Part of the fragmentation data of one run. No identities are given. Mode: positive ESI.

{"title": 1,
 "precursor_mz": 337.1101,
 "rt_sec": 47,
 "peakList": [[157.050,792],[159.034,654],[206.092,999],[240.880,723],[243.966,723],[259.090,654],[276.236,792],[287.072,758],[290.095,758],[295.908,723],[317.084,654]]}

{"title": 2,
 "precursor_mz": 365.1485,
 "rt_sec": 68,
 "peakList": [[119.035,999],[145.045,689],[146.055,689],[149.023,654],[154.907,654],[156.037,758],[168.996,654],[183.104,654],[306.260,654],[307.005,689],[317.116,654],[345.148,654],[363.198,689]]}

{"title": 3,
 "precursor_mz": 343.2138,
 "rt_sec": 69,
 "peakList": [[105.032,271],[117.035,55],[133.102,47],[163.075,296],[164.082,89],[181.084,244],[182.061,70],[182.092,57],[183.099,999],[184.103,139],[207.102,47],[209.087,57],[212.006,47],[242.035,47],[297.017,52],[297.195,50],[299.124,52],[303.075,50],[313.125,47],[322.060,47],[327.283,47]]}

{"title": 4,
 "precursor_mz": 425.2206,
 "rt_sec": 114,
 "peakList": [[123.045,230],[123.080,84],[131.048,92],[139.039,322],[147.040,75],[153.000,92],[161.059,79],[162.067,84],[165.052,351],[189.058,84],[194.977,71],[198.000,84],[213.111,79],[223.094,999],[224.102,150],[225.111,481],[226.110,96],[227.091,159],[253.090,75],[254.103,92],[257.043,79],[267.090,117],[274.086,84],[281.065,109],[287.059,79],[291.087,598],[292.088,180],[293.088,75],[295.186,71],[341.986,105],[343.997,176],[345.008,92]]}

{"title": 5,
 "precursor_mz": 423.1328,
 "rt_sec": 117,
 "peakList": [[105.023,62],[115.053,57],[119.053,88],[123.044,234],[124.059,65],[133.063,70],[139.040,449],[140.044,78],[141.050,52],[147.044,101],[155.038,52],[161.060,132],[162.062,62],[163.038,65],[165.056,135],[182.069,54],[183.982,52],[189.048,78],[209.139,54],[223.096,669],[224.096,52],[225.110,241],[226.107,99],[227.111,57],[241.068,52],[249.076,52],[259.077,54],[274.079,52],[275.252,52],[291.086,999],[292.090,187],[293.090,80],[343.995,73],[393.035,70],[419.097,54],[420.233,57]]}

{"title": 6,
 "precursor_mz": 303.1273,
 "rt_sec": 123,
 "peakList": [[94.039,47],[94.052,47],[99.047,49],[122.038,217],[129.053,41],[137.060,999],[138.064,189],[141.088,39],[151.075,66],[152.060,103],[153.070,107],[155.073,45],[159.077,49],[163.040,39],[165.073,43],[170.073,41],[171.106,31],[181.066,92],[187.061,39],[197.068,72],[197.112,41],[211.064,43],[213.095,53],[215.089,41],[239.069,41],[241.080,59],[253.085,66],[267.171,39],[273.105,55],[285.078,37],[287.059,41]]}

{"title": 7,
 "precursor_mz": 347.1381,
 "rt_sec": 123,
 "peakList": [[95.008,83],[96.012,75],[99.043,79],[109.025,83],[110.037,143],[111.045,79],[125.060,289],[126.066,71],[139.039,406],[140.041,128],[142.053,90],[145.050,71],[151.041,71],[151.068,79],[153.054,165],[154.061,207],[155.061,75],[167.997,71],[176.073,75],[177.057,79],[185.082,999],[186.082,113],[188.082,86],[193.047,233],[195.079,79],[221.043,71],[229.032,86],[232.096,75],[235.044,128],[241.118,83],[253.096,94],[266.142,83],[327.056,75],[345.095,154],[345.128,128],[347.135,192]]}

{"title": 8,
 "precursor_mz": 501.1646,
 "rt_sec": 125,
 "peakList": [[107.087,57],[137.060,288],[170.050,63],[181.063,45],[185.078,60],[187.082,57],[201.129,66],[214.998,57],[231.059,57],[247.062,57],[262.087,63],[276.980,57],[291.125,60],[303.112,54],[310.989,57],[326.115,69],[347.134,60],[348.996,57],[353.122,66],[395.119,78],[397.993,57],[413.090,57],[419.106,60],[425.257,57],[440.119,66],[441.278,51],[443.301,75],[485.270,57],[501.159,999]]}

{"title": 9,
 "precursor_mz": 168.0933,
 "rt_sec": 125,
 "peakList": [[98.102,90],[109.064,79],[111.008,79],[111.044,86],[112.050,90],[117.093,138],[118.096,82],[121.052,82],[123.046,64],[123.077,71],[125.992,71],[127.045,82],[131.106,329],[141.068,82],[143.117,90],[144.959,71],[149.024,75],[149.117,999],[150.117,153],[155.032,52],[166.143,90],[168.091,905]]}

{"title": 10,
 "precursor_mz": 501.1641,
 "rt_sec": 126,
 "peakList": [[119.048,70],[137.061,189],[139.041,61],[147.047,61],[183.085,67],[185.075,79],[186.087,119],[200.093,58],[221.081,58],[225.114,92],[263.102,61],[266.843,76],[283.113,101],[285.172,76],[295.166,58],[299.148,67],[305.134,52],[334.094,61],[334.123,58],[335.174,58],[359.202,64],[433.107,67],[443.299,61],[471.059,64],[501.158,999]]}

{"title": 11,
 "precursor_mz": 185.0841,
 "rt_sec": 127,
 "peakList": [[90.955,60],[94.039,75],[95.011,75],[95.085,69],[97.968,109],[99.047,63],[99.968,48],[105.936,63],[110.037,72],[111.043,45],[112.048,57],[113.965,63],[117.934,63],[123.043,63],[123.078,57],[125.060,507],[135.022,60],[139.034,63],[140.046,66],[141.090,60],[141.954,57],[147.084,60],[153.056,999],[154.062,537],[155.035,72],[155.065,66],[157.070,57],[159.969,60],[164.040,81],[165.088,115],[167.068,60],[167.105,69],[168.108,60],[170.057,317],[183.106,51],[185.082,700]]}

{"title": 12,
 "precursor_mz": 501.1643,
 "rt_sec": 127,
 "peakList": [[124.982,468],[137.058,999],[138.061,468],[181.083,425],[185.082,361],[187.085,425],[203.034,489],[220.065,468],[223.093,404],[245.032,510],[255.124,425],[258.140,404],[267.129,404],[283.118,404],[283.152,298],[299.144,446],[308.044,425],[313.156,446],[325.100,404],[328.093,425],[343.112,404],[369.111,361],[384.092,446],[401.910,425],[458.199,404]]}

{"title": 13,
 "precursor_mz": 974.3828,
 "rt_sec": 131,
 "peakList": [[109.065,46],[153.054,76],[167.068,53],[170.056,74],[178.060,51],[185.082,431],[186.083,121],[194.058,81],[197.078,46],[217.094,51],[223.060,49],[227.091,63],[236.063,49],[251.098,83],[281.105,100],[295.057,56],[315.102,56],[317.084,74],[317.122,271],[318.034,56],[318.124,65],[319.139,51],[321.062,49],[347.133,290],[348.136,67],[479.178,53],[496.204,324],[497.206,199],[497.287,67],[498.151,121],[499.149,72],[501.158,999],[502.161,223],[737.250,83],[737.735,86],[739.248,76]]}

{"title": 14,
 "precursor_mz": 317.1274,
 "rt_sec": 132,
 "peakList": [[123.043,145],[135.048,70],[149.060,211],[151.038,100],[152.050,85],[166.064,78],[167.032,82],[167.070,239],[171.099,167],[178.065,80],[179.032,72],[182.057,115],[183.062,85],[185.084,126],[194.058,530],[195.063,154],[197.081,539],[198.083,161],[209.081,999],[210.082,159],[211.084,91],[219.100,165],[223.094,117],[227.091,243],[232.066,93],[235.096,154],[251.092,302],[252.096,80],[263.091,504],[264.095,143],[265.098,93],[281.104,313],[282.109,172],[283.101,82],[299.112,85],[300.112,82]]}

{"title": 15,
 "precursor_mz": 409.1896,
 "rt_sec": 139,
 "peakList": [[128.990,633],[149.023,733],[172.091,833],[191.079,699],[201.081,633],[209.041,965],[209.076,865],[223.086,733],[224.205,699],[227.054,633],[234.986,633],[241.137,999],[251.126,666],[307.064,699],[329.192,633],[349.097,666],[366.926,666],[369.192,666],[371.112,666],[407.160,666]]}

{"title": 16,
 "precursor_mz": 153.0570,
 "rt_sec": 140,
 "peakList": [[93.033,249],[95.085,45],[97.100,49],[107.085,47],[109.065,43],[110.036,75],[123.042,47],[123.082,51],[125.060,827],[125.097,103],[126.062,107],[127.051,54],[127.070,58],[128.021,41],[135.080,54],[137.057,41],[138.051,45],[139.006,41],[140.041,51],[151.036,45],[151.073,36],[151.079,34],[153.054,999]]}

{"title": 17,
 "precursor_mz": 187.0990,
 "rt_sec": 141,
 "peakList": [[81.067,79],[95.085,150],[96.959,90],[99.043,75],[100.932,86],[105.068,124],[109.067,101],[111.081,161],[118.964,79],[123.081,999],[124.082,267],[125.097,64],[133.062,60],[135.082,75],[141.093,413],[144.002,94],[144.043,71],[145.929,120],[149.098,143],[151.073,424],[152.081,71],[153.043,86],[153.093,124],[162.006,83],[165.047,90],[169.084,267],[181.950,53],[187.096,338]]}

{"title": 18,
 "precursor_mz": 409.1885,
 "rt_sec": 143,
 "peakList": [[95.054,81],[106.033,88],[123.044,60],[124.039,116],[125.037,60],[157.017,72],[187.028,66],[209.078,88],[210.083,60],[219.137,63],[223.090,53],[224.053,66],[224.098,60],[229.189,69],[233.978,60],[250.069,116],[251.077,63],[264.287,66],[268.078,182],[269.078,63],[278.160,91],[304.114,66],[381.999,66],[389.060,60],[407.192,72],[407.268,63],[407.670,75],[409.184,999]]}

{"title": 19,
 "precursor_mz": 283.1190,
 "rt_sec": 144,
 "peakList": [[105.039,71],[122.107,64],[125.102,78],[135.080,68],[149.098,101],[150.053,68],[151.072,111],[153.090,71],[157.157,64],[171.979,145],[179.003,68],[181.062,64],[196.072,68],[196.980,64],[197.075,74],[207.014,68],[207.068,81],[209.078,71],[211.094,118],[215.203,64],[217.053,78],[219.199,68],[221.122,88],[229.207,68],[231.132,71],[235.078,81],[242.066,71],[243.057,74],[249.145,68],[259.064,71],[260.035,71],[265.143,155],[266.142,169],[277.076,81],[281.138,429],[283.116,999]]}

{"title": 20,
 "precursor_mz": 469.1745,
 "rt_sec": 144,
 "peakList": [[123.049,322],[123.119,406],[140.041,322],[143.929,356],[150.034,390],[155.073,643],[167.068,508],[179.069,356],[191.075,288],[195.101,660],[209.082,288],[213.112,254],[229.068,322],[232.075,406],[234.086,339],[279.126,305],[281.142,474],[283.119,288],[283.153,390],[287.160,457],[362.067,474],[363.108,322],[411.069,322],[438.170,339],[466.234,372],[467.138,305],[469.172,999]]}

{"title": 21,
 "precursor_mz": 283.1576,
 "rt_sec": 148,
 "peakList": [[97.061,70],[99.055,76],[110.973,73],[115.054,70],[128.059,73],[145.071,70],[161.137,67],[162.082,70],[173.130,64],[194.073,67],[196.127,64],[197.067,70],[199.112,133],[207.142,64],[209.072,70],[211.101,64],[215.051,70],[216.064,70],[225.120,76],[228.076,67],[229.084,73],[229.228,70],[236.082,103],[242.080,170],[243.230,127],[245.090,109],[247.127,148],[251.086,254],[251.120,70],[260.087,67],[263.123,67],[265.105,70],[265.142,272],[266.143,106],[268.081,127],[281.134,999]]}

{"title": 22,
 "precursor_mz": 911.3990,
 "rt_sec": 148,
 "peakList": [[159.079,58],[159.114,88],[190.088,67],[203.034,73],[211.098,64],[212.907,58],[230.122,58],[247.150,58],[251.076,58],[265.139,49],[266.145,88],[283.156,88],[427.190,49],[437.055,67],[445.207,128],[446.215,43],[448.219,40],[467.187,999],[467.665,61],[468.091,70],[468.193,430],[468.293,58],[469.194,107],[477.376,64],[505.179,64],[579.164,55],[583.184,58],[662.205,70],[673.194,61],[709.252,85],[742.714,58],[911.393,49]]}

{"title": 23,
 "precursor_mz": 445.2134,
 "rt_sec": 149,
 "peakList": [[105.070,40],[159.081,22],[175.074,23],[187.113,31],[193.085,47],[201.128,29],[211.110,23],[235.133,32],[247.131,191],[248.133,42],[265.144,999],[266.147,135]]}

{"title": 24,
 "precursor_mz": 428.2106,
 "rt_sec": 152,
 "peakList": [[97.026,61],[98.984,55],[104.108,108],[107.011,70],[125.000,114],[135.119,76],[184.073,205],[185.005,55],[191.910,67],[227.141,55],[247.088,58],[255.143,61],[258.107,82],[267.051,58],[271.108,73],[286.117,55],[301.094,55],[312.098,58],[327.081,64],[328.093,55],[335.983,64],[367.002,67],[391.166,41],[399.136,55],[401.192,67],[402.041,55],[403.054,64],[406.101,58],[410.114,64],[410.194,129],[415.251,58],[425.206,41],[428.205,999]]}

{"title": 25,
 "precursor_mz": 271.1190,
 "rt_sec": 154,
 "peakList": [[109.067,91],[113.018,74],[124.041,74],[127.072,61],[129.069,67],[139.079,78],[141.093,78],[158.068,74],[195.149,64],[196.992,74],[197.992,64],[202.111,64],[203.067,71],[205.190,67],[206.071,74],[209.118,74],[211.003,64],[229.222,64],[230.014,71],[233.078,74],[233.117,54],[241.127,64],[248.070,95],[254.093,78],[255.121,71],[269.130,138],[269.164,135],[271.116,999]]}

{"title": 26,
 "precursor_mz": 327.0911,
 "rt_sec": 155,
 "peakList": [[99.039,109],[105.033,90],[111.083,118],[121.031,76],[123.041,109],[127.113,95],[147.044,322],[147.119,109],[152.057,104],[153.042,109],[156.074,104],[159.104,99],[163.037,99],[175.039,999],[176.049,80],[181.053,104],[185.119,104],[189.062,114],[193.171,114],[197.075,114],[204.077,85],[205.050,185],[217.052,66],[233.158,95],[247.166,95],[253.048,114],[267.259,99],[285.274,284],[288.003,90],[293.175,104],[303.291,137],[305.057,90],[307.155,90],[309.070,95],[325.165,199],[325.206,99]]}

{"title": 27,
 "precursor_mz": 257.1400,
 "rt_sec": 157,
 "peakList": [[95.054,358],[97.069,377],[99.040,547],[111.079,791],[117.091,754],[119.083,434],[125.095,999],[129.066,490],[131.093,415],[131.109,434],[133.113,434],[135.882,434],[142.093,434],[147.080,415],[151.110,358],[158.125,358],[159.077,415],[161.094,415],[170.031,396],[171.067,415],[187.074,396],[189.119,415],[190.986,396],[195.107,415],[198.947,377],[199.102,490],[200.097,434],[205.083,415],[211.046,377],[219.196,396],[221.128,377],[224.103,415],[225.119,528],[237.109,584],[238.163,415],[239.160,565]]}

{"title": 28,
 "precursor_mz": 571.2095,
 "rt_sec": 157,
 "peakList": [[110.037,105],[132.056,76],[139.037,72],[140.045,79],[153.059,122],[161.061,79],[167.070,128],[180.923,76],[181.051,999],[182.052,263],[187.071,82],[188.035,72],[199.064,128],[199.101,72],[211.096,174],[217.096,89],[231.066,79],[251.069,85],[266.081,79],[267.087,76],[281.131,89],[283.157,82],[290.095,79],[295.166,89],[305.047,82],[319.124,131],[320.122,76],[335.072,76],[337.108,131],[339.176,118],[343.102,585],[358.061,76],[553.183,99],[554.184,92],[569.197,125],[569.253,82]]}

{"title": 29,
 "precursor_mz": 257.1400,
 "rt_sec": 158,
 "peakList": [[101.060,57],[103.073,118],[105.029,71],[111.117,63],[112.085,99],[117.055,74],[117.092,68],[121.102,96],[122.076,55],[127.076,68],[131.102,93],[135.119,71],[142.105,60],[149.044,60],[149.095,79],[159.084,63],[164.057,79],[179.064,66],[181.119,88],[188.076,66],[191.113,57],[198.092,60],[199.092,134],[203.068,115],[205.083,82],[209.159,90],[211.092,101],[216.032,60],[219.111,57],[223.125,93],[225.144,60],[235.077,71],[237.144,110],[239.124,101],[255.122,126],[257.136,999]]}

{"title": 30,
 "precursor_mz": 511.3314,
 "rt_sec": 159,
 "peakList": [[143.055,60],[157.050,82],[181.050,145],[199.060,57],[207.105,70],[217.097,70],[235.083,60],[239.004,60],[265.140,322],[266.064,70],[266.139,47],[266.150,41],[267.156,999],[268.161,275],[269.004,60],[269.163,57],[277.152,73],[281.108,60],[283.153,63],[291.088,63],[308.128,60],[317.135,101],[325.154,70],[330.199,66],[343.086,107],[343.112,70],[349.174,60],[364.155,60],[371.062,70],[389.131,70],[421.216,70],[433.690,66],[460.175,60],[496.246,79]]}

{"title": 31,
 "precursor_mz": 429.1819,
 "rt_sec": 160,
 "peakList": [[79.095,67],[103.062,82],[107.047,118],[118.072,61],[127.073,61],[133.051,185],[134.039,64],[143.033,67],[147.086,64],[155.085,73],[157.067,64],[160.049,67],[162.100,70],[169.045,64],[173.097,140],[179.051,100],[182.080,73],[183.101,67],[191.069,112],[199.077,73],[203.068,170],[205.090,64],[207.033,70],[219.105,115],[221.117,197],[233.118,586],[234.117,109],[236.104,64],[251.128,999],[252.127,337],[253.131,131],[267.153,112],[303.130,70],[330.113,73],[353.135,67],[427.197,88]]}

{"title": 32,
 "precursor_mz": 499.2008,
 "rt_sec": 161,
 "peakList": [[110.037,86],[121.030,76],[127.042,76],[129.069,83],[131.087,73],[139.043,69],[139.111,83],[151.038,138],[153.021,107],[153.054,114],[154.022,218],[168.057,73],[169.047,76],[171.027,80],[185.080,180],[187.081,121],[197.047,93],[197.100,124],[207.101,145],[211.095,97],[213.058,76],[228.125,83],[241.102,73],[245.132,76],[271.098,80],[284.089,90],[291.068,73],[295.079,80],[296.079,73],[307.155,80],[313.093,100],[315.067,128],[321.141,111],[321.250,76],[437.171,76],[499.196,999]]}

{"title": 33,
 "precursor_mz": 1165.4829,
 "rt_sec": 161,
 "peakList": [[159.082,93],[160.079,68],[181.049,78],[186.067,86],[189.095,75],[191.104,68],[203.970,96],[219.106,64],[221.125,75],[233.120,64],[249.112,999],[250.116,189],[267.126,749],[268.127,153],[269.133,150],[370.170,75],[375.121,71],[411.161,71],[418.157,86],[421.186,143],[422.189,75],[429.171,68],[433.082,71],[535.143,82],[575.236,78],[577.308,75],[582.229,78],[605.235,68],[606.215,125],[621.192,61],[639.182,71],[640.232,68],[649.132,68],[690.251,75],[730.713,75],[873.794,71]]}

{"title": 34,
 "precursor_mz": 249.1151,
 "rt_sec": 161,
 "peakList": [[105.070,299],[115.055,736],[116.062,306],[121.103,284],[127.055,255],[128.062,161],[129.070,416],[133.062,161],[141.001,190],[141.067,394],[143.086,263],[153.074,190],[155.052,153],[157.062,270],[159.080,190],[161.061,270],[173.058,153],[176.043,153],[179.106,168],[187.074,999],[189.090,255],[195.101,161],[204.055,161],[204.077,226],[204.106,168],[205.091,197],[205.127,153],[211.090,153],[216.090,197],[217.089,270],[219.100,379],[221.117,372],[231.100,212],[233.117,299],[234.082,263],[247.087,241]]}

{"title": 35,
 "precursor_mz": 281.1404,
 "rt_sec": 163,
 "peakList": [[95.085,390],[107.044,373],[109.063,457],[123.042,643],[128.000,423],[129.070,220],[139.035,288],[141.093,322],[143.086,406],[147.116,339],[151.078,356],[153.069,406],[161.056,288],[163.109,322],[165.088,339],[167.117,339],[177.127,322],[189.090,390],[191.140,474],[200.076,356],[201.098,373],[203.068,356],[206.159,373],[214.078,373],[215.147,356],[221.074,356],[221.117,305],[246.126,339],[247.244,390],[251.091,322],[251.127,643],[261.082,305],[263.138,322],[265.142,271],[271.079,339],[279.122,999]]}

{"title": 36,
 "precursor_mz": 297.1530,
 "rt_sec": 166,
 "peakList": [[137.098,106],[152.061,124],[155.084,120],[165.073,124],[166.077,117],[168.056,184],[178.076,141],[189.071,212],[190.080,117],[191.084,120],[199.076,159],[204.097,120],[207.081,261],[210.074,102],[211.075,258],[218.075,117],[220.104,127],[221.095,124],[223.073,194],[223.112,272],[237.094,293],[238.099,138],[239.101,113],[239.238,117],[250.095,162],[251.104,120],[251.142,120],[252.104,102],[257.248,169],[261.128,353],[262.130,244],[279.138,999],[280.145,162],[281.150,131],[295.152,286],[297.156,321]]}

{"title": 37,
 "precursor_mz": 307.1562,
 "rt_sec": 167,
 "peakList": [[109.108,891],[121.026,567],[124.076,540],[127.111,621],[128.059,648],[143.105,567],[147.988,513],[149.090,621],[151.067,513],[169.084,594],[175.051,567],[179.178,513],[181.054,621],[202.072,513],[210.117,513],[211.121,567],[212.096,648],[217.069,540],[218.132,675],[221.119,594],[249.144,486],[251.095,432],[251.124,973],[253.143,594],[258.150,540],[260.145,459],[265.073,594],[265.160,567],[271.118,594],[289.140,945],[291.198,405],[305.092,513],[305.132,999]]}

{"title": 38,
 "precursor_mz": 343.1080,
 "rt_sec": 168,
 "peakList": [[97.030,32],[105.034,26],[140.045,50],[145.050,39],[153.054,31],[155.069,35],[163.075,57],[181.049,999],[182.053,142],[199.061,75],[283.080,23],[325.092,119],[326.094,31],[341.193,33]]}

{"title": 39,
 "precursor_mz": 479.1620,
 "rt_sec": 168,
 "peakList": [[97.067,99],[108.021,59],[109.029,54],[137.061,69],[140.047,64],[146.974,54],[151.038,109],[153.057,99],[157.062,54],[171.067,57],[181.050,999],[184.070,59],[199.061,133],[207.071,54],[211.079,57],[219.062,67],[231.065,210],[237.099,54],[245.079,99],[249.078,79],[249.107,64],[251.122,74],[252.126,59],[253.111,54],[280.144,59],[283.085,69],[283.151,136],[291.139,59],[297.147,76],[318.090,64],[325.091,91],[343.099,143],[437.150,59],[443.130,67],[476.131,74],[477.129,62]]}

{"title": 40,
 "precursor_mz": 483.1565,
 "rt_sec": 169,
 "peakList": [[110.041,46],[111.042,50],[115.041,56],[116.039,48],[123.009,48],[123.040,50],[131.050,42],[137.060,68],[138.034,75],[140.046,99],[151.037,102],[152.045,41],[153.054,100],[155.070,52],[171.066,62],[181.049,999],[182.052,164],[182.088,41],[199.062,89],[203.070,41],[225.108,75],[231.067,166],[241.070,48],[249.073,62],[267.165,56],[283.150,72],[284.148,42],[311.094,56],[313.089,79],[313.131,50],[325.089,93],[343.106,124],[344.105,70],[347.067,44],[427.091,42],[428.131,44]]}

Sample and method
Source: Homo sapiens
Instrument: maXis
Material: skin swab
Title: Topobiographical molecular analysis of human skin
